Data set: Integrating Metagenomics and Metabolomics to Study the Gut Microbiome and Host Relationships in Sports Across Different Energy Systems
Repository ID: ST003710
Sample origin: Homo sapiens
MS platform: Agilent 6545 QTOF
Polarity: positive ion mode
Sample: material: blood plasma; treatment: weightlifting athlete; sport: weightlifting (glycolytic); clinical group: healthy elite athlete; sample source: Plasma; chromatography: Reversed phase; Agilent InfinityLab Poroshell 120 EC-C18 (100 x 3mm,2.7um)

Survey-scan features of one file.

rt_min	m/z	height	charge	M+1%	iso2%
7.00	505.147	2.4e3	-	-	-
7.00	270.198	2.3e3	-	-	-
7.00	346.009	1.6e3	-	-	-
7.00	121.101	1.3e3	-	-	-
7.00	147.117	1.3e3	-	-	-
7.01	161.133	1.2e3	-	-	-
7.06	89.940	2.4e3	-	-	-
7.08	221.190	1.2e3	-	-	-
7.09	109.101	1.9e3	-	-	-
7.14	613.304	1.5e3	-	-	-
7.14	112.100	1.3e3	-	-	-
7.16	98.951	1.2e3	-	-	-
7.18	198.186	4.5e3	-	-	-
7.18	151.076	3.6e3	-	-	-
7.18	163.148	1.2e3	-	-	-
7.21	97.953	1.4e3	-	-	-
7.24	294.167	2.7e3	-	-	-
7.24	255.159	1.9e3	-	-	-
7.24	102.947	1.6e3	-	-	-
7.24	122.055	1.5e3	-	-	-
7.28	347.222	4.5e3	-	-	-
7.28	121.072	1.3e3	-	-	-
7.29	283.243	4.4e3	-	-	-
7.29	105.070	1.5e3	-	-	-
7.34	149.060	1.6e3	-	-	-
7.36	358.260	1.6e3	-	-	-
7.36	105.034	1.5e3	-	-	-
7.38	70.942	2.1e3	-	-	-
7.41	777.693	4.2e3	1	18	-
7.46	385.311	2.2e3	-	-	-
7.47	585.375	1.2e3	-	-	-
7.49	246.153	2.5e3	-	-	-
7.51	414.300	2.6e3	-	-	-
7.51	100.956	1.7e3	-	-	-
7.52	829.448	5.4e3	1	45	-
7.52	919.782	4.0e3	-	-	-
7.52	805.183	2.6e3	-	-	-
7.52	663.863	2.1e3	2	88	-
7.52	920.354	2.0e3	-	-	-
7.54	737.624	8.4e3	-	-	-
7.54	737.511	8.3e3	3	92	-
7.54	830.200	5.5e3	-	-	-
7.54	919.924	4.2e3	-	-	-
7.54	804.937	3.6e3	-	-	-
7.54	512.268	3.3e3	1	34	-
7.54	804.811	2.3e3	2	87	-
7.54	919.495	2.3e3	1	50	-
7.54	1072.906	2.0e3	-	-	-
7.54	829.750	2.0e3	-	-	-
7.54	715.833	1.9e3	-	-	-
7.54	603.791	1.8e3	-	-	-
7.54	715.609	1.7e3	-	-	-
7.54	737.290	1.7e3	1	70	-
7.54	804.681	1.3e3	-	-	-
7.54	117.935	1.2e3	-	-	-
7.56	948.369	8.4e3	-	-	-
7.56	947.939	8.3e3	1	16	-
7.56	948.511	7.1e3	-	-	-
7.56	737.957	5.5e3	-	-	-
7.56	948.655	5.3e3	-	-	-
7.56	715.502	3.8e3	-	-	-
7.56	663.962	3.4e3	-	-	-
7.56	664.061	2.8e3	-	-	-
7.56	829.324	2.6e3	-	-	-
7.56	919.639	2.5e3	-	-	-
7.56	664.263	2.4e3	-	-	-
7.56	920.212	1.7e3	-	-	-
7.56	948.285	1.5e3	-	-	-
7.56	663.757	1.5e3	-	-	-
7.56	948.423	1.4e3	-	-	-
7.56	737.778	1.3e3	-	-	-
7.56	948.571	1.2e3	2	66	-
7.57	947.795	5.5e3	1	48	-
7.57	285.123	5.0e3	-	-	-
7.57	738.069	3.9e3	-	-	-
7.57	664.162	3.6e3	-	-	-
7.57	805.060	3.2e3	-	-	-
7.57	207.175	2.3e3	-	-	-
7.57	947.649	2.0e3	2	72	-
7.57	87.924	1.9e3	-	-	-
7.57	639.188	1.9e3	-	-	-
7.57	805.439	1.4e3	-	-	-
7.59	568.244	6.7e3	1	42	-
7.59	299.139	6.2e3	-	-	-
7.59	737.399	4.4e3	1	27	-
7.59	584.263	4.1e3	-	-	-
7.59	583.256	3.8e3	-	-	-
7.59	637.175	2.6e3	-	-	-
7.59	638.181	1.9e3	-	-	-
7.59	737.677	1.2e3	-	-	-
7.61	830.325	2.9e3	-	-	-
7.61	920.066	2.9e3	-	-	-
7.61	715.725	2.1e3	-	-	-
7.61	643.380	1.4e3	-	-	-
7.61	415.305	1.3e3	-	-	-
7.66	209.117	5.7e3	-	-	-
7.66	251.128	3.2e3	-	-	-
7.67	804.687	1.6e3	-	-	-
7.69	210.185	3.3e3	-	-	-
7.71	626.355	3.4e3	-	-	-
